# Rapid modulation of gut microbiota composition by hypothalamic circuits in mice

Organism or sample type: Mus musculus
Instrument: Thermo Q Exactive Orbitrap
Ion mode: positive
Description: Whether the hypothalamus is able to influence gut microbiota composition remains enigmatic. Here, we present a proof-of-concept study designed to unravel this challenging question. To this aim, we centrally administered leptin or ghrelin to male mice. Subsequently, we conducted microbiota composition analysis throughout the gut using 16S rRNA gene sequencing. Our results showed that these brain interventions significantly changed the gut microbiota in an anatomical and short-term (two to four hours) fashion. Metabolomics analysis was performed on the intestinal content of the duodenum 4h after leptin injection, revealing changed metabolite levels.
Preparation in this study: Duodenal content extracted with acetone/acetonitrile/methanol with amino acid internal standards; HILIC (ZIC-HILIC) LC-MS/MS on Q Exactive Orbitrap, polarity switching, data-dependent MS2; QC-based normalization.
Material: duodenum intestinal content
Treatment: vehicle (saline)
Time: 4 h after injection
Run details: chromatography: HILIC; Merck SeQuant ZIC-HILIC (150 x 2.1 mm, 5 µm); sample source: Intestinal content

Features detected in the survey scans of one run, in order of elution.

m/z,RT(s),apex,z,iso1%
480.345,536,7.2e5,-,-
274.176,536,6.7e5,-,-
144.102,536,6.1e5,-,-
184.072,536,5.6e5,-,-
200.113,536,2.5e5,-,-
112.076,536,1.7e5,-,-
352.186,536,1.6e5,-,-
240.109,536,1.4e5,-,-
69.045,536,1.4e5,-,-
114.055,536,1.2e5,-,-
223.108,539,5.7e5,-,-
176.128,539,4.5e5,-,-
134.117,542,9.4e5,-,-
401.239,542,2.7e5,-,-
131.082,542,2.1e5,-,-
430.265,542,1.7e5,-,-
181.097,542,1.5e5,-,-
83.066,542,1.2e5,-,-
81.042,542,1.1e5,-,-
371.228,542,9.9e4,-,-
151.087,542,5.3e4,-,-
84.057,545,8.0e5,1,7
630.308,545,6.4e5,-,-
113.071,545,6.0e5,-,-
87.044,545,5.6e5,-,-
267.134,545,4.7e5,-,-
67.042,545,4.5e5,-,-
133.030,545,4.1e5,-,-
83.040,545,3.4e5,-,-
141.102,545,1.7e5,-,-
84.066,545,1.4e5,-,-
226.118,545,1.1e5,-,-
93.045,545,9.9e4,-,-
96.057,545,8.3e4,-,-
83.052,545,7.0e4,-,-
181.072,545,6.6e4,-,-
151.058,549,1.5e6,-,-
158.068,549,1.3e6,-,-
102.055,549,7.4e5,-,-
151.055,549,5.8e5,-,-
